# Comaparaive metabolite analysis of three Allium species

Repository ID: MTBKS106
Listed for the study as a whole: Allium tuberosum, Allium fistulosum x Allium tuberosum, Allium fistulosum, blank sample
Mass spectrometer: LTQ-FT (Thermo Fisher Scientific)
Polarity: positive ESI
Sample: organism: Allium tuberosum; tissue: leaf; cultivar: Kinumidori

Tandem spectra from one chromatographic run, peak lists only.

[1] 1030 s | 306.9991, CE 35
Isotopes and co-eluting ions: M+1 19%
strong (>30%): 265.8540
weak (<5%): 130.1447 218.1492 243.0851 261.0967 271.2337 288.3341 289.1321 297.7769 298.8453

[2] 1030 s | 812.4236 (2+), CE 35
strong (>30%): 680.7505 737.5353
medium (5-30%): 666.2980 667.1174 680.0453 681.5117 723.3977 736.6685 738.4837 789.0717 794.4470 802.6852 1066.6021 1165.5610 1166.5166 1223.6169
weak (<5%): 308.1484 456.1623 672.3751 682.5188 722.7800 724.1666 728.2910 728.9461 789.9555 793.8307 795.3735 995.6712 996.6760 1065.4553 1067.5171 1164.6898 1167.5591 1221.7126 1222.5864 1224.5354

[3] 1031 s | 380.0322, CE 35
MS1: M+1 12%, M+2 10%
strong (>30%): 311.9212
weak (<5%): 309.9132

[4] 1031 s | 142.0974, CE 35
strong (>30%): 98.0772
medium (5-30%): 113.9514
weak (<5%): 124.0376 125.0414 132.8222

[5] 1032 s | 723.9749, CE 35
strong (>30%): 675.1773 697.3297 700.7541 702.6548 706.2067
medium (5-30%): 360.1945 590.2136 598.8547 599.6406 648.8668 652.0742 656.6820 657.4772 659.8849 671.8790 673.9447 679.3077 680.2847 682.8790 686.1685 693.6606 695.2241 698.3658 699.1766 701.6697 708.0232 711.5528 712.9256
weak (<5%): 245.0520 653.0395 676.2159 683.6928 688.6849 703.8981 704.9954 709.9029

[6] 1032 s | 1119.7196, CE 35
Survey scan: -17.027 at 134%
strong (>30%): 502.7521 644.2098 891.4734 1075.2374

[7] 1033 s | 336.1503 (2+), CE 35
strong (>30%): 322.3295 327.5662
medium (5-30%): 292.6957
weak (<5%): 235.2393 264.2461 283.8743 287.6892 293.3011 318.5579 437.2957 584.2309 585.2631 612.2896

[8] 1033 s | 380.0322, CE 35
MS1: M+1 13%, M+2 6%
strong (>30%): 312.0212
medium (5-30%): 311.2801
weak (<5%): 310.0236

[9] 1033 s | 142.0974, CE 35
strong (>30%): 98.0689
medium (5-30%): 113.9994
weak (<5%): 124.0620 132.9072

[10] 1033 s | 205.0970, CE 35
strong (>30%): 188.0228

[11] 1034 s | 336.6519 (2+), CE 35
strong (>30%): 322.3466 327.5030
medium (5-30%): 292.7603 328.2397
weak (<5%): 235.1888 264.2657 318.4830 323.2590 437.1840 584.2962 585.3637 612.2183 613.2348

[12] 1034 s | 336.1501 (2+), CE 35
strong (>30%): 322.2571 327.4866
medium (5-30%): 292.7981 328.2205
weak (<5%): 235.1189 264.2140 283.6897 287.6303 313.2268 318.5602 437.1346 584.2069 612.2422

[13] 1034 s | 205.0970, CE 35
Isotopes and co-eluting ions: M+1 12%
strong (>30%): 188.0632

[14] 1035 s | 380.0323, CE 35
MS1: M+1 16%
strong (>30%): 311.9058
weak (<5%): 310.0516

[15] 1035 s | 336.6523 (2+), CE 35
strong (>30%): 322.3406 327.5232
medium (5-30%): 292.8111 328.2434
weak (<5%): 235.2624 264.3347 283.7466 313.1152 318.9945 323.2382 437.2010 584.2175 585.2367 612.3431

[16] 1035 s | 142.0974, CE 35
strong (>30%): 98.0241
medium (5-30%): 113.9701

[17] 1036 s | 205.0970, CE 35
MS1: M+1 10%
strong (>30%): 188.1654

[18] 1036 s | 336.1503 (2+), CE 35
strong (>30%): 322.2758 327.5103
medium (5-30%): 292.8091
weak (<5%): 235.2340 264.2396 283.9208 287.8664 318.4377 328.2266 437.1317 584.1713 612.2338

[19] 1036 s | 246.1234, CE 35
strong (>30%): 204.9946
medium (5-30%): 201.9009 203.0151 203.9304 207.1089 217.9377 223.0006 225.1315 227.9757
weak (<5%): 155.1634 172.9327 174.2001 177.1114 180.0553 181.9434 200.1057 209.1299 210.0847 211.2352 220.1069 225.8261 230.1495 231.1826 232.0984 240.9848

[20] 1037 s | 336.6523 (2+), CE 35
strong (>30%): 322.3335 327.5425
medium (5-30%): 292.7775 328.2418
weak (<5%): 235.2517 264.1055 283.8625 287.6602 318.5446 323.2263 437.2444 584.1973 612.2568 613.3752

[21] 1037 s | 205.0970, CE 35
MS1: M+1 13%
strong (>30%): 188.0419

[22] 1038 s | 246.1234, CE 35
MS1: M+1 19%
strong (>30%): 204.0223 205.0629
medium (5-30%): 176.1035 202.0186 203.0327 206.9465 216.8705 217.9987 223.0864 225.2548 227.9858
weak (<5%): 155.9652 168.1583 172.1475 172.8961 176.9485 180.9819 187.1145 199.9557 207.7907 210.1746 218.9159 229.1008 230.1751 231.1109 231.9341 234.2266

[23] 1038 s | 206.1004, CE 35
strong (>30%): 189.1080
weak (<5%): 188.2266

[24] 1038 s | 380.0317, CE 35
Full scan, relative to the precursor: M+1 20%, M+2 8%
strong (>30%): 311.9525

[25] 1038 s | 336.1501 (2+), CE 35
strong (>30%): 322.2845 327.5067
medium (5-30%): 292.7049
weak (<5%): 235.2443 264.2148 283.7324 293.3278 318.2756 318.9354 321.0461 328.2114 437.1131 584.1846 612.2717

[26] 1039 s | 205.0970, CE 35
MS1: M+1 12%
strong (>30%): 188.0663

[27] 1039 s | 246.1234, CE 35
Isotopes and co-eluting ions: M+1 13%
strong (>30%): 204.1562 205.0977
medium (5-30%): 182.1759 190.0041 201.9677 203.0399 207.0201 216.9670 218.1153 222.9601 225.1213 228.0284 229.1829
weak (<5%): 121.9491 130.1549 148.8974 155.9702 172.1220 176.2295 177.0845 180.1110 185.8534 188.2395 191.2130 196.2012 200.0548 200.8828 208.0739 211.0459 213.7659 216.1951 219.0015 220.0478 229.8582 232.0862 243.9082

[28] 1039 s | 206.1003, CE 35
strong (>30%): 189.0396

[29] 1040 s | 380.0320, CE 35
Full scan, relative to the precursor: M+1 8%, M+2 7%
strong (>30%): 311.9642
medium (5-30%): 311.2374
weak (<5%): 310.2259

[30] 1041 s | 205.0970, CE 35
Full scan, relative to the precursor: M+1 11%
strong (>30%): 188.0865

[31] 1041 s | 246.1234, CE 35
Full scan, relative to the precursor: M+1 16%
strong (>30%): 204.9725
medium (5-30%): 199.9556 202.9771 204.0777 218.0627 223.0305 228.2327
weak (<5%): 107.9519 133.0788 138.1517 177.1063 185.0999 186.1815 189.0087 189.9896 198.1319 206.9589 209.2072 210.1444 211.2093 216.0194 217.2190 219.0666 230.8555 232.1275 235.9118 241.0372 244.0337

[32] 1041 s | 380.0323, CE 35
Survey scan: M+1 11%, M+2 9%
strong (>30%): 311.8994
weak (<5%): 310.1471

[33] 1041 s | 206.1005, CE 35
strong (>30%): 189.0075

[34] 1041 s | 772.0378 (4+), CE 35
strong (>30%): 756.2623 760.6596 985.6894 991.1402 991.8349
medium (5-30%): 732.4146 736.5106 739.2497 743.9260 751.7095 753.8629 754.6262 757.0364 757.9995 758.6754 926.9361 930.2519 938.4522 939.3459 945.7200 948.6100 949.5185 955.6448 961.3696 966.2976 967.2524 968.1429 974.8970 975.8345 976.6777 979.4146 982.1544 984.9330 995.6818 996.5437 1000.2071

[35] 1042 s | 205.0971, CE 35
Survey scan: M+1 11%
strong (>30%): 188.0446

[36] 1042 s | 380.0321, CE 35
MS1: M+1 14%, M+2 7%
strong (>30%): 311.8984

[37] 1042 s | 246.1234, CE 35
strong (>30%): 205.0114
medium (5-30%): 176.0990 200.1437 202.9794 204.1768 217.0896 218.1200 223.0142 228.1438
weak (<5%): 148.0638 173.1837 177.0597 182.2319 184.0996 187.0449 188.0200 188.9403 190.1198 197.1689 197.8156 202.0820 206.1640 206.9979 209.1807 211.1693 216.2100 228.8350 230.9452 239.0613

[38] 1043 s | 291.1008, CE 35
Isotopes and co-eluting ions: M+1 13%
strong (>30%): 145.1151 162.0264 170.0533
medium (5-30%): 273.0939 274.0957
weak (<5%): 84.0293 116.1383 122.1195 234.1161 245.1780

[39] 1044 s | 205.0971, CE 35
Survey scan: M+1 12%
strong (>30%): 188.0706

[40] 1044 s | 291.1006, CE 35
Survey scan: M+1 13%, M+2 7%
strong (>30%): 144.9865 162.0570 170.1093
medium (5-30%): 273.1166 274.1151
weak (<5%): 84.0229 116.0821 122.0696 130.1744 234.1449 245.2074
